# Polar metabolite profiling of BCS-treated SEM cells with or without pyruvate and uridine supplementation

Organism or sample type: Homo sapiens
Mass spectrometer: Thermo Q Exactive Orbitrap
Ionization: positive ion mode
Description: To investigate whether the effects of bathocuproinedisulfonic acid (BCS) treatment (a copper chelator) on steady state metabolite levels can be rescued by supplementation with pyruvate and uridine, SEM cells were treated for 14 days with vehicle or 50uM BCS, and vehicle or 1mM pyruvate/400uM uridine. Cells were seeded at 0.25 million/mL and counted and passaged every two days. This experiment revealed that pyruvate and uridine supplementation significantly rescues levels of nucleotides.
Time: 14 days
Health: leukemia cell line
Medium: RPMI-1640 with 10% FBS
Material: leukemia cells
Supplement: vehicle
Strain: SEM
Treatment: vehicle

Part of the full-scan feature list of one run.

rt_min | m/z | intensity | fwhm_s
2.15 | 309.125 | 8.9e5 | 8
2.18 | 476.304 | 8.8e5 | 9
2.18 | 180.101 | 7.5e5 | 9
2.20 | 226.179 | 7.8e7 | 7
2.20 | 244.190 | 4.7e7 | 7
2.20 | 198.185 | 3.7e6 | 7
2.20 | 180.174 | 2.8e6 | 6
2.20 | 266.172 | 2.5e6 | 6
2.20 | 208.169 | 1.9e6 | 7
2.20 | 287.231 | 1.5e6 | 7
2.20 | 302.242 | 1.4e6 | 9
2.20 | 432.277 | 1.1e6 | 9
2.20 | 163.148 | 1.1e6 | 7
2.20 | 181.158 | 8.3e5 | 7
2.20 | 227.164 | 7.6e5 | 7
2.20 | 289.247 | 7.5e5 | 7
2.20 | 243.206 | 7.0e5 | 9
2.23 | 459.066 | 1.3e7 | 7
2.23 | 228.158 | 6.7e6 | 9
2.23 | 193.143 | 2.3e6 | 7
2.23 | 388.252 | 1.5e6 | 7
2.23 | 122.096 | 1.3e6 | 15
2.23 | 236.046 | 8.9e5 | 9
2.23 | 343.293 | 8.1e5 | 7
2.25 | 135.101 | 1.2e6 | 7
2.28 | 344.226 | 1.8e6 | 6
2.30 | 212.164 | 1.2e7 | 6
2.30 | 230.174 | 5.8e6 | 6
2.30 | 222.031 | 3.6e6 | 7
2.30 | 190.118 | 1.2e6 | 6
2.30 | 184.169 | 7.3e5 | 6
2.30 | 166.159 | 6.6e5 | 6
2.30 | 516.007 | 6.4e5 | 7
2.33 | 192.159 | 1.5e7 | 7
2.33 | 300.200 | 3.9e6 | 7
2.33 | 445.050 | 3.0e6 | 6
2.33 | 283.174 | 2.4e6 | 7
2.33 | 238.081 | 1.8e6 | 7
2.33 | 427.093 | 1.4e6 | 6
2.33 | 258.169 | 1.1e6 | 7
2.33 | 400.241 | 1.0e6 | 7
2.33 | 240.159 | 9.2e5 | 6
2.33 | 196.096 | 9.2e5 | 7
2.33 | 310.247 | 6.2e5 | 6
2.35 | 239.148 | 1.9e7 | 6
2.35 | 256.175 | 4.4e6 | 6
2.35 | 198.148 | 4.3e6 | 6
2.35 | 216.159 | 1.3e6 | 6
2.35 | 133.086 | 6.1e5 | 12
2.38 | 431.034 | 1.0e6 | 8
2.40 | 195.122 | 1.2e7 | 14
2.40 | 212.149 | 7.9e5 | 14
2.48 | 114.091 | 3.3e6 | 14
2.55 | 167.081 | 2.8e6 | 15
2.63 | 172.133 | 8.7e5 | 23
2.65 | 138.091 | 1.9e6 | 12
2.75 | 151.096 | 6.5e6 | 15
2.75 | 168.123 | 1.8e6 | 15
2.88 | 166.097 | 1.8e6 | 8
2.93 | 304.298 | 8.0e5 | 24
2.96 | 102.055 | 9.4e5 | 12
2.98 | 183.076 | 8.2e5 | 8
3.01 | 144.982 | 1.8e6 | 9
3.03 | 155.081 | 6.9e5 | 14
3.08 | 123.055 | 3.1e6 | 12
3.11 | 417.019 | 1.7e6 | 21
3.26 | 171.112 | 1.4e6 | 11
3.28 | 170.117 | 1.1e6 | 33
3.28 | 498.878 | 6.4e5 | 27
3.41 | 171.112 | 1.6e6 | 43
3.41 | 482.903 | 1.5e6 | 33
3.43 | 910.842 | 7.5e5 | 24
3.46 | 466.905 | 3.3e6 | 28
3.46 | 311.072 | 1.5e6 | 16
3.48 | 878.868 | 2.5e6 | 22
3.51 | 289.090 | 1.4e7 | 18
3.51 | 101.071 | 1.7e6 | 15
3.51 | 252.108 | 7.0e5 | 16
3.53 | 127.039 | 9.7e6 | 18
3.53 | 185.091 | 5.2e6 | 19
3.56 | 873.913 | 1.6e6 | 24
3.58 | 450.931 | 1.0e7 | 27
3.60 | 170.081 | 4.1e6 | 13
3.70 | 113.071 | 7.0e5 | 13
3.73 | 477.948 | 5.6e6 | 60
3.73 | 114.091 | 6.6e5 | 9
3.75 | 232.153 | 2.8e6 | 25
3.92 | 199.026 | 1.1e6 | 18
4.07 | 445.975 | 8.5e7 | 70
4.07 | 410.938 | 1.2e6 | 66
4.09 | 257.076 | 3.8e6 | 62
4.09 | 180.086 | 1.4e6 | 28
4.44 | 137.065 | 1.8e6 | 10
4.46 | 136.061 | 3.1e7 | 15
4.56 | 114.066 | 2.3e6 | 7
4.63 | 220.117 | 5.0e6 | 79
4.63 | 117.085 | 1.9e6 | 13
4.63 | 289.054 | 1.5e6 | 20
4.73 | 187.180 | 6.0e5 | 15
4.87 | 120.080 | 1.1e6 | 6
4.90 | 114.091 | 6.7e5 | 56
4.95 | 88.075 | 1.5e6 | 6
5.00 | 166.086 | 7.8e6 | 9
5.00 | 477.948 | 1.4e6 | 10
5.00 | 148.060 | 9.0e5 | 41
5.00 | 149.059 | 7.6e5 | 6
5.12 | 166.086 | 1.1e7 | 15
5.14 | 176.113 | 2.3e7 | 20
5.14 | 129.104 | 1.2e7 | 20
5.14 | 120.080 | 4.7e6 | 19
5.14 | 175.110 | 1.7e6 | 20
5.14 | 128.101 | 8.6e5 | 19
5.26 | 130.159 | 2.2e6 | 10
5.34 | 158.117 | 4.1e6 | 15
5.34 | 140.107 | 7.4e5 | 12
5.51 | 809.970 | 9.3e6 | 73
5.53 | 414.032 | 9.1e5 | 73
5.61 | 378.966 | 1.7e6 | 72
5.63 | 414.003 | 1.5e8 | 72
5.63 | 139.119 | 7.8e6 | 9
5.65 | 86.096 | 4.3e6 | 10
5.65 | 127.061 | 3.4e6 | 6
5.70 | 353.114 | 5.5e6 | 7
5.75 | 86.096 | 5.1e6 | 15
5.75 | 364.987 | 1.4e6 | 86
5.75 | 415.095 | 6.9e5 | 10
5.78 | 351.008 | 1.2e6 | 41
5.78 | 367.003 | 6.6e5 | 13
5.80 | 418.959 | 4.6e6 | 16
5.80 | 301.047 | 1.9e6 | 15
5.80 | 168.011 | 1.8e6 | 22
5.80 | 336.022 | 7.0e5 | 28
5.83 | 127.061 | 1.6e7 | 13
5.83 | 814.926 | 1.8e6 | 22
5.85 | 212.094 | 4.8e6 | 58
5.88 | 112.050 | 1.7e6 | 13
5.88 | 434.932 | 9.5e5 | 22
5.90 | 337.029 | 5.3e6 | 24
5.90 | 204.122 | 3.9e6 | 19
5.90 | 319.018 | 1.5e6 | 22
5.97 | 192.050 | 7.6e5 | 24
6.00 | 132.102 | 3.6e7 | 9
6.00 | 139.119 | 2.7e7 | 9
6.05 | 118.086 | 5.3e7 | 16
6.05 | 119.089 | 3.1e6 | 15
6.05 | 136.061 | 1.2e6 | 75
6.05 | 114.091 | 7.8e5 | 134
6.07 | 132.101 | 4.1e7 | 10
6.07 | 171.112 | 1.9e6 | 73
6.10 | 139.119 | 3.1e7 | 10
6.10 | 86.096 | 1.3e7 | 12
6.10 | 92.110 | 7.3e6 | 16
6.10 | 133.105 | 3.2e6 | 18
6.10 | 138.115 | 1.1e6 | 16
6.12 | 133.072 | 9.1e5 | 13
6.12 | 100.112 | 6.3e5 | 67
6.17 | 102.055 | 6.3e6 | 12
6.17 | 144.982 | 8.1e5 | 135
6.24 | 130.159 | 1.5e6 | 31
6.27 | 102.055 | 8.6e6 | 6
6.27 | 120.065 | 6.6e6 | 40
6.39 | 150.058 | 1.1e7 | 21
6.39 | 188.070 | 5.9e6 | 18
6.39 | 205.096 | 5.2e6 | 18
6.39 | 133.031 | 4.3e6 | 21
6.39 | 158.067 | 1.2e6 | 21
6.42 | 104.052 | 6.5e5 | 21
6.44 | 156.072 | 2.7e7 | 21
6.44 | 138.048 | 9.1e6 | 21
6.44 | 109.063 | 1.4e6 | 19
6.47 | 155.068 | 1.2e6 | 21
6.77 | 152.056 | 3.8e6 | 12
6.77 | 102.127 | 6.6e5 | 32
6.79 | 113.107 | 1.1e6 | 15
6.79 | 161.164 | 6.2e5 | 27
6.95 | 158.154 | 1.2e6 | 20
7.02 | 129.102 | 2.0e6 | 17
7.05 | 120.065 | 1.0e7 | 18
7.05 | 173.201 | 9.3e5 | 182
7.07 | 124.100 | 1.4e6 | 6
7.10 | 165.050 | 7.0e5 | 33
7.15 | 88.112 | 1.4e6 | 12
7.20 | 170.092 | 3.5e6 | 6
7.20 | 388.985 | 1.7e6 | 9
7.20 | 230.185 | 1.2e6 | 12
7.22 | 282.082 | 8.0e6 | 9
7.22 | 124.100 | 7.1e6 | 12
7.22 | 118.086 | 7.0e6 | 12
7.22 | 77.091 | 2.2e6 | 12
7.22 | 257.076 | 1.2e6 | 9
7.22 | 72.081 | 1.1e6 | 12
7.22 | 182.048 | 7.1e5 | 9
7.22 | 130.050 | 6.9e5 | 10
7.25 | 116.070 | 1.1e8 | 6
7.25 | 122.084 | 2.2e7 | 6
7.25 | 70.065 | 2.8e6 | 6
7.25 | 538.003 | 9.6e5 | 9
7.25 | 275.087 | 7.6e5 | 10
7.27 | 88.075 | 1.1e6 | 9
7.30 | 75.075 | 1.6e6 | 7
7.32 | 171.149 | 1.0e6 | 919
7.32 | 156.101 | 7.6e5 | 15
7.35 | 116.070 | 1.5e8 | 10
7.35 | 121.081 | 1.0e6 | 13
7.37 | 122.084 | 3.2e7 | 10
7.37 | 378.137 | 4.2e6 | 12
7.37 | 70.065 | 4.0e6 | 12
7.40 | 117.073 | 8.5e6 | 15
7.40 | 116.067 | 1.1e6 | 10
7.40 | 384.151 | 8.5e5 | 12
7.42 | 263.075 | 4.3e6 | 19
7.42 | 245.065 | 1.3e6 | 18
7.50 | 118.086 | 9.8e6 | 6
7.50 | 414.003 | 2.5e6 | 6
7.50 | 247.092 | 2.4e6 | 6
7.50 | 171.112 | 1.9e6 | 65
7.50 | 165.087 | 1.8e6 | 6
7.50 | 233.076 | 1.5e6 | 6
7.50 | 132.102 | 1.5e6 | 6
7.50 | 185.092 | 1.4e6 | 6
7.50 | 418.959 | 1.2e6 | 10
7.50 | 249.107 | 1.1e6 | 7
7.50 | 139.119 | 1.1e6 | 9
7.50 | 130.159 | 1.1e6 | 66
7.50 | 275.087 | 8.9e5 | 6
7.50 | 231.097 | 7.6e5 | 7
7.50 | 257.076 | 7.0e5 | 6
7.50 | 152.047 | 6.1e5 | 152
7.55 | 165.054 | 4.3e6 | 7
7.55 | 444.147 | 6.7e5 | 9
7.57 | 192.108 | 2.9e7 | 12
7.57 | 182.081 | 1.7e7 | 12
7.57 | 136.075 | 4.2e6 | 12
7.57 | 130.067 | 1.9e6 | 12
7.57 | 123.044 | 1.1e6 | 12
7.57 | 454.175 | 1.0e6 | 11
7.60 | 174.084 | 6.2e6 | 12
7.60 | 145.099 | 5.5e6 | 12
7.60 | 191.105 | 1.9e6 | 12
7.60 | 156.073 | 1.3e6 | 14
7.60 | 127.076 | 1.1e6 | 12
7.62 | 256.092 | 7.4e5 | 15
7.65 | 170.092 | 2.6e6 | 18
7.65 | 122.081 | 6.4e5 | 11
7.67 | 128.070 | 8.0e5 | 12
7.70 | 120.065 | 2.0e6 | 17
7.72 | 162.112 | 1.6e6 | 5
7.72 | 206.102 | 1.2e6 | 17
7.80 | 120.065 | 2.3e6 | 12
7.88 | 162.112 | 1.1e7 | 12
7.88 | 89.034 | 6.2e5 | 20
7.95 | 146.117 | 2.9e6 | 14
8.00 | 175.107 | 1.4e6 | 6
8.10 | 175.107 | 3.1e6 | 9
8.15 | 166.053 | 8.1e6 | 9
8.15 | 172.067 | 2.3e6 | 11
8.15 | 198.089 | 1.3e6 | 11
8.18 | 174.039 | 3.1e6 | 9
8.18 | 74.096 | 2.6e6 | 48
8.18 | 385.127 | 6.5e5 | 13
8.23 | 203.066 | 1.8e6 | 19
8.28 | 269.039 | 3.1e6 | 10
8.28 | 204.086 | 1.0e6 | 10
8.28 | 438.098 | 1.0e6 | 10
8.30 | 247.057 | 1.0e7 | 9
8.30 | 232.081 | 9.3e5 | 22
8.30 | 205.068 | 8.9e5 | 13
8.30 | 173.020 | 6.4e5 | 9
8.33 | 323.010 | 8.2e6 | 10
8.33 | 319.003 | 2.8e6 | 10
8.33 | 344.992 | 1.5e6 | 9
8.33 | 202.034 | 1.0e6 | 7
8.33 | 183.086 | 6.2e5 | 7
8.35 | 192.050 | 5.0e7 | 13
8.35 | 174.039 | 2.1e7 | 10
8.35 | 212.095 | 1.8e7 | 15
8.35 | 210.060 | 6.0e6 | 9
8.35 | 337.029 | 3.9e6 | 10
8.35 | 713.060 | 3.7e6 | 13
8.35 | 338.048 | 2.7e6 | 15
8.35 | 209.076 | 2.5e6 | 10
8.35 | 190.034 | 2.4e6 | 12
8.35 | 225.071 | 2.2e6 | 12
8.35 | 340.045 | 2.1e6 | 15
8.35 | 208.045 | 2.1e6 | 10
8.35 | 146.044 | 1.8e6 | 10
8.35 | 156.029 | 1.7e6 | 10
8.35 | 717.054 | 1.7e6 | 15
8.35 | 709.065 | 1.6e6 | 13
8.35 | 338.340 | 1.4e6 | 10
8.35 | 336.051 | 1.4e6 | 13
8.35 | 319.018 | 1.1e6 | 12
8.35 | 444.054 | 1.1e6 | 12
8.35 | 179.040 | 9.6e5 | 15
8.35 | 144.029 | 7.7e5 | 13
8.35 | 239.138 | 7.7e5 | 16
8.35 | 285.046 | 7.6e5 | 12
8.35 | 448.048 | 7.3e5 | 12
8.35 | 111.007 | 7.3e5 | 9
8.35 | 499.055 | 7.2e5 | 12
8.35 | 173.055 | 6.8e5 | 62
8.35 | 130.050 | 6.5e5 | 13
8.38 | 711.063 | 3.0e6 | 15
8.38 | 148.060 | 1.3e6 | 13
8.38 | 446.051 | 1.3e6 | 12
8.38 | 191.066 | 1.2e6 | 16
8.38 | 177.043 | 1.0e6 | 15
8.38 | 147.028 | 1.0e6 | 7
8.38 | 342.042 | 9.5e5 | 13
8.38 | 248.016 | 6.9e5 | 12
8.38 | 233.026 | 6.1e5 | 9
8.40 | 232.042 | 8.8e6 | 12
8.40 | 214.032 | 2.3e6 | 16
8.40 | 104.070 | 1.4e6 | 62
8.43 | 165.087 | 2.2e6 | 12
8.43 | 230.026 | 1.8e6 | 59
8.43 | 171.112 | 1.6e6 | 41
8.43 | 410.071 | 1.5e6 | 11
8.63 | 203.066 | 7.9e5 | 11
8.66 | 120.065 | 1.1e7 | 12
8.66 | 102.055 | 1.9e6 | 11
8.68 | 125.076 | 5.1e6 | 11
8.68 | 74.060 | 1.2e6 | 11
8.68 | 107.065 | 7.4e5 | 11
8.68 | 78.067 | 6.6e5 | 12
8.78 | 165.087 | 2.7e7 | 12
8.78 | 156.076 | 1.6e7 | 12
8.78 | 118.079 | 2.9e6 | 7
8.78 | 164.084 | 1.2e6 | 19
8.78 | 110.071 | 9.6e5 | 18
8.81 | 132.065 | 8.1e7 | 15
8.83 | 132.075 | 2.3e7 | 7
8.83 | 86.060 | 1.9e6 | 16
8.83 | 189.196 | 1.5e6 | 35
8.83 | 355.066 | 9.9e5 | 13
8.88 | 280.091 | 7.8e5 | 9
8.91 | 441.160 | 2.7e7 | 10
8.91 | 104.107 | 8.7e6 | 16
8.91 | 94.062 | 3.1e6 | 12
8.96 | 258.109 | 1.3e8 | 10
8.96 | 165.087 | 1.9e7 | 9
8.96 | 90.055 | 1.1e7 | 6
8.96 | 156.076 | 1.0e7 | 9
8.96 | 232.042 | 3.5e6 | 7
8.96 | 129.066 | 1.0e6 | 10
8.96 | 230.026 | 8.6e5 | 7
8.96 | 442.126 | 6.5e5 | 6
8.98 | 333.085 | 4.9e7 | 37
8.98 | 336.088 | 7.1e6 | 37
8.98 | 143.056 | 1.8e6 | 4
8.98 | 120.065 | 1.6e6 | 19
8.98 | 666.128 | 9.8e5 | 9
8.98 | 148.003 | 6.3e5 | 15
8.98 | 204.043 | 6.1e5 | 37
9.00 | 337.029 | 4.5e6 | 16
9.00 | 319.018 | 1.5e6 | 16
9.00 | 210.060 | 1.4e6 | 21
9.03 | 251.036 | 1.6e6 | 10
9.05 | 126.022 | 2.2e7 | 12
9.05 | 192.050 | 6.1e6 | 16
9.05 | 174.039 | 3.6e6 | 16
9.05 | 368.080 | 2.5e6 | 18
9.05 | 323.093 | 7.5e5 | 16
9.05 | 338.340 | 6.4e5 | 15
9.08 | 177.039 | 3.9e7 | 16
9.08 | 141.018 | 9.3e6 | 16
9.08 | 129.018 | 6.1e6 | 13
9.08 | 199.021 | 5.6e6 | 29
9.08 | 95.012 | 3.8e6 | 16
9.08 | 360.059 | 3.2e6 | 26
9.08 | 373.035 | 9.9e5 | 18
9.08 | 159.028 | 9.1e5 | 15
9.08 | 113.023 | 8.4e5 | 10
9.08 | 486.070 | 7.8e5 | 18
9.08 | 111.007 | 6.6e5 | 15
9.10 | 194.065 | 3.8e6 | 19
9.13 | 110.027 | 3.6e6 | 13
9.15 | 170.057 | 4.0e7 | 10
9.15 | 361.055 | 1.3e7 | 29
9.15 | 237.005 | 1.3e6 | 22
9.15 | 255.016 | 1.2e6 | 24
9.18 | 348.068 | 6.7e6 | 12
9.18 | 378.081 | 4.4e6 | 29
9.18 | 101.071 | 2.5e6 | 6
9.18 | 394.076 | 1.3e6 | 24
9.18 | 367.003 | 7.6e5 | 7
9.18 | 72.080 | 7.4e5 | 9
9.20 | 276.997 | 1.1e6 | 31
9.20 | 233.076 | 6.2e5 | 29
9.23 | 147.081 | 1.5e6 | 10
9.23 | 377.085 | 1.1e6 | 29
9.23 | 147.084 | 7.2e5 | 7
9.23 | 147.124 | 6.1e5 | 10
9.25 | 130.049 | 3.0e8 | 12
9.27 | 147.076 | 2.5e8 | 12
9.27 | 131.053 | 1.7e7 | 12
9.27 | 148.079 | 1.5e7 | 12
9.27 | 84.044 | 1.4e7 | 12
9.27 | 171.076 | 5.3e6 | 13
9.27 | 101.071 | 4.2e6 | 10
